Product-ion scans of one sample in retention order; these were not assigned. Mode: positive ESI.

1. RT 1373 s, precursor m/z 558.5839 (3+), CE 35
433.7661,2; 456.1826,8; 456.8525,6; 462.3915,98; 465.7784,16; 471.1472,11; 471.7725,100; 472.9970,3; 488.7966,4; 497.0053,5; 497.9638,7; 502.9638,3; 503.6230,22; 509.3542,10; 515.2394,2; 528.8557,6; 537.1566,4; 543.2900,6; 544.0635,15; 546.2351,6; 547.0068,24; 547.7677,5; 583.3248,6; 609.5411,3; 680.4427,2; 697.6918,2; 698.4940,3; 706.1503,2; 706.9501,6; 763.4981,3; 808.4354,2

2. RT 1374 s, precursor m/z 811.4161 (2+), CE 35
308.2684,4; 538.2993,2; 666.0767,20; 666.9766,5; 679.7988,37; 680.4070,38; 681.0447,10; 722.7118,22; 723.6663,4; 727.8328,7; 736.3012,82; 737.0317,100; 738.0226,5; 787.8290,12; 788.5142,18; 793.1985,12; 794.1064,5; 801.7606,11; 994.4211,6; 995.3870,5; 1065.4490,12; 1066.4822,5; 1067.4570,2; 1164.5627,23; 1165.5735,15; 1166.5032,4; 1221.5446,8; 1222.5486,6; 1223.5369,4; 1358.7006,3

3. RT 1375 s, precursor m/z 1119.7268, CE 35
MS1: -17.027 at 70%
743.5958,79; 788.1603,61; 893.3340,100; 1074.8896,74; 1092.3472,32

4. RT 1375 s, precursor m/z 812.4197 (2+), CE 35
308.1602,3; 665.7996,4; 666.7366,14; 667.4874,5; 680.2168,27; 680.9201,48; 681.5440,16; 723.2736,16; 724.0682,5; 728.1651,5; 728.9958,5; 736.7656,48; 737.3664,100; 738.0004,37; 788.9448,28; 789.6370,8; 793.8264,6; 794.5792,14; 802.4371,7; 803.0855,8; 995.4573,4; 996.4180,4; 1065.5417,3; 1066.5089,7; 1067.4785,8; 1068.4878,2; 1164.6240,6; 1165.5647,14; 1166.5472,19; 1167.5452,5; 1221.7275,3; 1222.6659,6; 1223.6229,10; 1224.5762,3

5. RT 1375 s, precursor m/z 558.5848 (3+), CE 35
456.2474,10; 456.9420,3; 462.3646,87; 465.7828,15; 466.4310,3; 471.6762,100; 472.4723,5; 497.1458,4; 497.9524,3; 502.8231,3; 503.5605,17; 509.5108,9; 514.1014,2; 527.5096,2; 528.9455,3; 537.1552,3; 537.9616,3; 541.2012,3; 543.7820,17; 546.2150,5; 546.9880,29; 583.3312,5; 680.4700,3; 692.7482,2; 698.0588,4; 706.7791,3; 707.4378,3

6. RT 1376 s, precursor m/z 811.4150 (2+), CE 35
308.2293,3; 538.3711,3; 665.8006,8; 666.5078,8; 680.1008,54; 680.9996,10; 722.6376,16; 723.6099,3; 727.7495,4; 728.6262,2; 736.6048,100; 737.4626,21; 787.8450,12; 788.6815,14; 793.1738,6; 794.0165,4; 801.3333,4; 802.0630,6; 994.5051,4; 995.5320,2; 1065.5107,7; 1066.5203,5; 1164.5869,19; 1165.5603,11; 1166.5227,4; 1221.5618,9; 1222.6897,5

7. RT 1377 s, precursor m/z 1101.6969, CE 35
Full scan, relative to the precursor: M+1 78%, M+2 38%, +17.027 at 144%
339.4005,7; 372.2523,5; 485.2753,20; 486.2271,25; 487.2072,6; 504.2248,5; 505.2704,6; 514.1169,2; 515.2712,4; 537.3538,3; 566.3442,3; 598.2562,2; 599.3076,2; 607.3568,9; 608.2789,7; 619.5260,2; 637.4014,3; 647.2029,24; 648.2988,24; 665.2900,82; 666.2480,100; 718.3259,2; 746.6224,5; 834.4689,3; 891.3602,5; 892.4087,15; 893.4594,10; 971.5687,5; 989.6028,8; 1043.7279,6; 1044.5493,20; 1073.9985,2; 1074.8472,2; 1083.8010,6; 1084.6521,50

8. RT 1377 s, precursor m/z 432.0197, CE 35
288.3531,4; 360.8468,6; 367.3349,2; 383.7167,2; 386.1339,5; 396.2521,3; 399.1004,47; 400.0504,52; 409.4876,2; 413.0233,40; 414.0885,46; 415.0592,100; 416.0503,73; 417.1375,3; 423.0352,4

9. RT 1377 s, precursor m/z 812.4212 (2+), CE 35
308.2405,2; 665.7135,2; 666.7167,13; 667.3928,3; 680.3503,29; 681.1317,42; 722.6796,5; 723.5598,14; 727.5980,2; 728.3642,4; 729.0334,3; 736.6401,30; 737.3957,100; 738.0357,31; 739.0338,3; 789.0867,29; 790.1445,2; 794.1988,13; 795.2734,2; 802.6913,11; 996.4006,2; 1065.4810,2; 1066.4730,5; 1067.5122,7; 1164.4641,5; 1165.5117,11; 1166.5469,19; 1167.6117,5; 1221.5920,2; 1222.7491,4; 1223.6271,7; 1224.5421,3; 1360.5544,2

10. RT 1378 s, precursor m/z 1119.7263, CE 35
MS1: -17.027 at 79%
780.7957,40; 1014.2000,100

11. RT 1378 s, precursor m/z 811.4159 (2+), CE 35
308.2297,2; 456.2024,2; 666.1002,14; 667.0130,3; 680.0966,52; 681.1251,9; 722.6730,14; 723.5464,3; 727.5784,3; 728.3726,2; 736.5757,100; 737.4536,18; 787.9020,11; 788.5872,13; 793.2233,8; 794.1256,5; 801.7668,5; 994.4993,4; 1065.4172,7; 1066.5398,5; 1164.5721,18; 1165.5408,10; 1166.5645,3; 1221.6372,6; 1222.6260,4

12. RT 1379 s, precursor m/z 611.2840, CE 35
174.1937,3; 192.1628,2; 195.1035,13; 196.1842,6; 224.2163,2; 236.2468,5; 237.2141,4; 337.2412,3; 349.2537,2; 365.2488,5; 366.2779,12; 367.1726,2; 368.1937,5; 369.2448,10; 397.2379,42; 398.3008,100; 399.3723,18; 435.3879,3; 436.2521,8; 437.1819,13; 438.2219,3; 448.2081,43; 449.2531,96; 450.3764,17; 561.3721,2; 577.6246,3; 578.3370,31; 579.3899,11; 592.2510,4; 593.3379,4

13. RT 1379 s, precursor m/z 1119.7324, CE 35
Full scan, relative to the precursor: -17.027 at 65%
1119.7720,100

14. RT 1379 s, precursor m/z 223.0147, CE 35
152.1562,2; 207.0756,100; 208.9881,8

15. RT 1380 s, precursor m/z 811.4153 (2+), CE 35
308.2372,3; 666.0832,12; 666.9119,2; 679.8690,30; 680.5531,27; 722.6169,13; 723.7172,2; 728.1171,4; 736.5909,100; 737.5817,16; 788.1159,18; 789.0104,5; 793.5759,7; 801.7056,7; 994.4203,4; 1065.4475,7; 1066.5411,4; 1164.5420,17; 1165.5885,11; 1166.6816,2; 1221.6475,7; 1222.6223,4

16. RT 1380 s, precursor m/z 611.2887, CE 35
195.1605,15; 196.1218,6; 236.1574,8; 237.1406,5; 337.1735,2; 349.1994,2; 365.2291,5; 366.2224,14; 367.2847,3; 368.1891,4; 369.1975,10; 397.2385,40; 398.2133,100; 399.1951,16; 414.1197,3; 435.3354,3; 436.2468,10; 437.1935,11; 438.2682,3; 448.1701,50; 449.1893,100; 450.2429,16; 578.1926,36; 579.2755,8; 592.2421,4; 593.2772,5

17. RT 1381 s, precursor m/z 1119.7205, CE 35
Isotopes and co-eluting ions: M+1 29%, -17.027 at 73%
824.4194,44; 973.6749,17; 984.0717,22; 1013.6951,32; 1044.5333,57; 1083.7018,35; 1089.2822,55; 1101.6060,100

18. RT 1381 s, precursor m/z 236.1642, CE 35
86.0579,67; 87.0693,35; 151.1853,8; 166.0693,100; 221.1591,6

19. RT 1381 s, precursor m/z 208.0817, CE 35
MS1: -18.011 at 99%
138.0867,20; 149.0602,2; 151.0164,5; 152.0076,4; 166.8749,4; 190.1573,6; 192.0024,100; 193.0164,5; 194.0083,14

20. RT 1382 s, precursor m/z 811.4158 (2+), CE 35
665.8308,7; 666.4481,5; 680.0505,44; 681.0275,10; 722.7769,17; 727.6948,3; 728.4702,3; 736.6182,100; 737.5956,16; 788.0618,13; 789.1221,3; 793.1757,7; 793.9657,3; 801.9221,6; 994.5088,3; 1065.5114,7; 1066.5076,4; 1164.5458,16; 1165.5417,11; 1166.6025,3; 1221.5215,6; 1222.5985,4

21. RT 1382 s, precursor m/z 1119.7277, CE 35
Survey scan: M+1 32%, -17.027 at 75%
795.6943,28; 1104.9507,100

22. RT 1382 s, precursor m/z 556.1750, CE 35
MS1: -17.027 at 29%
209.2421,10; 227.1403,8; 295.2374,9; 319.0756,9; 322.9626,10; 330.2553,23; 331.0934,9; 355.1931,11; 357.1572,19; 371.2091,10; 372.2855,14; 373.0033,85; 386.2666,13; 404.7424,20; 464.0428,14; 496.2661,26; 498.8207,8; 509.7119,31; 510.3503,15; 511.9614,18; 514.4919,9; 518.4437,9; 520.6109,10; 526.1925,23; 527.0153,53; 527.7838,9; 528.7805,15; 532.4862,8; 534.1818,10; 535.1472,10; 537.3951,40; 538.3594,100; 539.3210,31; 541.0020,26; 541.9503,87; 547.6932,14

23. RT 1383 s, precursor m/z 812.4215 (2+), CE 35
308.1317,2; 666.6349,15; 667.5922,5; 680.3587,28; 681.0941,36; 681.9949,5; 723.1921,10; 724.0547,5; 728.6588,5; 729.6290,2; 736.8615,46; 737.6688,100; 788.8698,17; 789.5671,11; 794.1606,11; 795.1086,4; 802.6640,8; 995.5012,3; 996.3696,3; 1066.5479,4; 1067.5358,4; 1068.5364,2; 1164.5222,4; 1165.4802,11; 1166.5491,16; 1167.5341,5; 1222.7015,5; 1223.6454,5; 1224.6658,3

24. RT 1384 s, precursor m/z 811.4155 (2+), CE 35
308.1218,4; 666.0518,11; 666.9588,3; 679.8773,35; 680.5526,29; 681.4180,2; 722.5771,13; 723.5288,3; 727.4557,2; 728.1127,3; 736.5510,100; 737.4830,21; 787.8976,12; 788.5282,9; 792.7554,3; 793.4106,7; 794.2972,3; 801.7430,8; 994.4382,4; 1065.4689,8; 1066.4990,4; 1164.5217,15; 1165.4677,9; 1166.5104,3; 1221.6204,5; 1222.5393,5

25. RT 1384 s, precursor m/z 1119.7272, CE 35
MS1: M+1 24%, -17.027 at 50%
808.8250,8; 908.0908,55; 919.6658,56; 924.1173,100; 1096.1482,97

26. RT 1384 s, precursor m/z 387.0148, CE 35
338.1298,11; 339.0064,22; 339.9818,12; 349.9974,60; 351.0082,74; 353.0033,67; 354.0651,77; 355.0820,46; 355.9969,46; 356.8630,4; 357.8690,2; 367.8111,54; 368.8310,54; 369.9902,12; 370.9507,93; 371.8813,100; 372.7434,5; 373.7705,2

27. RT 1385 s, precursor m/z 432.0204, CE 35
385.6644,3; 396.3136,2; 399.0507,58; 400.1420,37; 413.1142,38; 414.1057,17; 415.0703,100; 416.1440,53; 417.0576,4; 422.6920,6

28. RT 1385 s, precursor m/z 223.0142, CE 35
152.1546,3; 207.0655,100; 208.9708,8

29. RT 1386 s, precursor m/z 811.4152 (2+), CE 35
308.2358,4; 421.2506,3; 439.2722,3; 456.2002,4; 538.1536,4; 555.3202,2; 666.0577,19; 666.9088,4; 671.3587,4; 679.8394,58; 680.5424,48; 681.5033,4; 722.6406,24; 723.5089,5; 727.6333,8; 728.3195,4; 736.3007,100; 736.9148,87; 737.5247,26; 780.0242,2; 788.1416,37; 789.0460,7; 793.2150,13; 794.0952,9; 801.6716,11; 994.4579,9; 995.3694,3; 1065.4719,13; 1066.5116,10; 1164.5298,30; 1165.5378,18; 1166.4758,7; 1221.5625,12; 1222.5684,6; 1223.5985,2; 1358.6469,3

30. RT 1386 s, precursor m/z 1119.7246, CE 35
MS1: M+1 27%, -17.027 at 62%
680.3347,33; 887.7953,100; 922.8804,38

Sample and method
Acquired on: LTQ-FT (Thermo Fisher Scientific)
Sample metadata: blank or medium control
Title: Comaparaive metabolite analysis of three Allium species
